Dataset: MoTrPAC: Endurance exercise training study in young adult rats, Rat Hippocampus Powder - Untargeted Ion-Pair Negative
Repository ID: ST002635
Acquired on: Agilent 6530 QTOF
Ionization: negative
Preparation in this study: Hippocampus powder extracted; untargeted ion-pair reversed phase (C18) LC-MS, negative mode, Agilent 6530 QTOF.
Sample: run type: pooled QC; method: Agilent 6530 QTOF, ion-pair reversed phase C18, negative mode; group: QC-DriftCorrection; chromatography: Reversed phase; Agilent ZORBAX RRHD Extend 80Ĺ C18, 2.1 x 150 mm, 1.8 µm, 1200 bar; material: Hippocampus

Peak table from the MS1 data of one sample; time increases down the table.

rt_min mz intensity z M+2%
15.35 982.671 1.4e3 - -
15.35 312.177 1.1e3 - -
15.35 608.353 1.1e3 - -
15.35 894.256 1.1e3 - -
15.35 570.333 1.0e3 - -
15.35 1031.635 9.6e2 - -
15.35 297.153 9.5e2 - -
15.35 713.399 8.6e2 - -
15.35 424.342 8.5e2 - -
15.35 381.245 8.3e2 - -
15.35 979.696 7.1e2 - -
15.37 943.585 2.1e3 1 -
15.37 484.364 1.9e3 - -
15.37 946.558 1.9e3 - -
15.37 1067.649 1.6e3 1 -
15.37 950.591 1.0e3 - -
15.37 530.311 9.7e2 - -
15.37 487.343 9.7e2 - -
15.37 1023.486 9.6e2 - -
15.37 696.406 9.5e2 - -
15.37 746.422 7.9e2 - -
15.37 888.308 7.3e2 - -
15.37 619.314 7.0e2 - -
15.39 1152.162 3.0e3 - -
15.39 572.319 2.7e3 1 -
15.39 902.533 1.9e3 - -
15.39 742.269 1.6e3 - -
15.39 569.346 1.6e3 - -
15.39 855.533 1.5e3 - -
15.39 899.558 1.5e3 1 -
15.39 461.290 1.5e3 - -
15.39 1152.625 1.5e3 1 -
15.39 806.497 1.3e3 - -
15.39 906.567 1.1e3 - -
15.39 727.642 1.1e3 1 -
15.39 891.283 1.0e3 - -
15.39 930.496 6.8e2 - -
15.40 1075.692 2.6e3 1 31
15.40 1058.604 2.1e3 1 -
15.40 1030.353 2.1e3 1 -
15.40 733.227 2.0e3 - -
15.40 282.251 1.7e3 - -
15.40 811.502 1.5e3 - -
15.40 818.204 1.4e3 1 -
15.40 1143.581 1.4e3 1 -
15.40 815.536 1.3e3 - -
15.40 903.182 1.2e3 - -
15.40 680.412 9.6e2 - -
15.40 668.627 8.4e2 - -
15.40 827.248 8.2e2 - -
15.40 1157.693 8.2e2 - -
15.40 683.387 7.3e2 - -
15.42 529.313 2.7e3 - -
15.42 648.248 2.7e3 - -
15.42 421.292 2.1e3 - -
15.42 506.324 1.6e3 - -
15.42 816.539 1.2e3 - -
15.42 1160.671 1.1e3 - -
15.42 830.553 1.0e3 - -
15.42 988.160 9.0e2 - -
15.44 631.494 3.4e3 1 -
15.44 859.554 3.4e3 1 -
15.44 729.387 2.5e3 - -
15.44 1084.617 2.1e3 1 -
15.44 833.525 1.9e3 1 -
15.44 613.287 1.9e3 1 -
15.44 438.294 1.8e3 - -
15.44 566.350 1.5e3 - -
15.44 696.388 1.3e3 - -
15.44 524.310 1.3e3 - -
15.44 552.337 1.1e3 - -
15.44 767.476 1.1e3 - -
15.44 941.538 1.0e3 1 -
15.44 907.558 9.7e2 - -
15.44 1071.682 9.6e2 - -
15.44 918.506 9.4e2 - -
15.44 806.625 8.7e2 - -
15.44 842.481 8.6e2 - -
15.44 862.537 8.3e2 - -
15.44 1081.696 7.6e2 - -
15.44 1093.663 7.3e2 - -
15.45 338.196 3.4e3 - -
15.45 856.567 2.7e3 - -
15.45 420.199 2.4e3 - -
15.45 417.224 2.2e3 - -
15.45 1101.708 1.9e3 1 -
15.45 747.343 1.8e3 - -
15.45 835.295 1.7e3 - -
15.45 744.369 1.6e3 1 -
15.45 537.416 1.3e3 - -
15.45 1049.499 1.1e3 - -
15.45 846.532 9.4e2 - -
15.45 944.525 9.3e2 1 -
15.45 693.372 9.2e2 - -
15.45 512.311 8.6e2 - -
15.45 587.182 8.1e2 - -
15.45 618.303 7.8e2 - -
15.45 1052.331 7.5e2 - -
15.45 818.505 7.4e2 - -
15.47 335.220 3.2e3 - -
15.47 1178.179 3.0e3 1 -
15.47 630.377 2.4e3 1 -
15.47 633.353 2.2e3 1 -
15.47 821.434 2.1e3 - -
15.47 750.319 1.8e3 - -
15.47 685.442 1.4e3 - -
15.47 771.511 1.4e3 - -
15.47 614.400 1.4e3 - -
15.47 611.426 1.4e3 - -
15.47 499.227 1.3e3 - -
15.47 544.281 1.2e3 - -
15.47 1018.539 1.1e3 - -
15.47 423.173 8.5e2 - -
15.47 811.607 7.3e2 - -
15.47 395.248 7.2e2 - -
15.49 933.557 2.1e3 1 26
15.49 491.239 1.7e3 - -
15.49 494.214 1.6e3 - -
15.49 497.189 1.5e3 - -
15.49 688.414 1.5e3 - -
15.49 1120.670 1.4e3 1 -
15.49 930.581 1.3e3 1 -
15.49 584.202 1.2e3 - -
15.49 502.201 1.1e3 - -
15.49 727.484 1.1e3 - -
15.49 764.554 8.9e2 - -
15.49 938.565 7.7e2 - -
15.50 984.153 3.5e3 - -
15.50 655.473 2.9e3 - -
15.50 656.477 2.1e3 - -
15.50 949.541 1.3e3 - -
15.50 678.397 1.2e3 - -
15.50 552.329 7.2e2 - -
15.52 769.275 3.1e3 1 -
15.52 681.325 2.8e3 - -
15.52 725.325 2.8e3 - -
15.52 939.229 1.9e3 - -
15.52 1024.207 1.5e3 1 -
15.52 1109.185 1.4e3 - -
15.52 578.349 1.1e3 - -
15.54 579.441 2.8e3 - -
15.54 854.253 2.2e3 1 -
15.54 608.321 1.7e3 - -
15.54 654.365 1.4e3 - -
15.54 483.300 1.1e3 - -
15.54 707.392 9.5e2 - -
15.54 725.389 8.9e2 - -
15.55 909.557 2.1e3 1 -
15.55 691.216 1.9e3 - -
15.55 606.239 1.9e3 - -
15.55 906.584 1.6e3 - -
15.55 518.286 1.5e3 - -
15.55 494.301 1.5e3 - -
15.55 925.543 1.2e3 - -
15.55 861.171 1.1e3 - -
15.55 726.391 1.1e3 - -
15.55 537.319 9.2e2 - -
15.55 591.462 7.0e2 - -
15.57 521.261 2.9e3 1 -
15.57 558.260 2.6e3 1 -
15.57 470.259 2.4e3 - -
15.57 558.165 2.1e3 - -
15.57 946.148 1.7e3 - -
15.57 762.505 1.5e3 - -
15.57 637.193 1.3e3 - -
15.57 972.868 1.0e3 - -
15.57 630.306 1.0e3 - -
15.57 643.142 9.8e2 - -
15.57 994.534 9.3e2 1 -
15.57 696.375 7.6e2 - -
15.57 858.472 7.3e2 - -
15.57 728.118 7.0e2 - -
15.57 704.404 6.8e2 - -
15.59 796.436 3.4e3 1 -
15.59 801.217 1.7e3 - -
15.59 776.192 1.6e3 - -
15.59 939.521 1.6e3 - -
15.59 447.308 1.5e3 - -
15.59 881.413 1.3e3 - -
15.59 1031.126 1.3e3 - -
15.59 487.143 1.3e3 - -
15.59 921.513 1.1e3 - -
15.59 884.388 1.0e3 - -
15.59 728.217 7.9e2 - -
15.59 983.139 7.8e2 - -
15.59 966.395 7.7e2 - -
15.60 631.256 3.2e3 - -
15.60 555.191 2.6e3 - -
15.60 549.243 2.4e3 1 -
15.60 799.412 2.3e3 1 -
15.60 716.236 2.1e3 - -
15.60 541.326 1.9e3 - -
15.60 1037.681 1.8e3 - -
15.60 1040.656 1.7e3 1 -
15.60 782.569 1.6e3 1 -
15.60 883.544 1.6e3 1 -
15.60 886.192 1.4e3 - -
15.60 793.459 1.4e3 - -
15.60 640.169 1.2e3 - -
15.60 634.220 1.1e3 - -
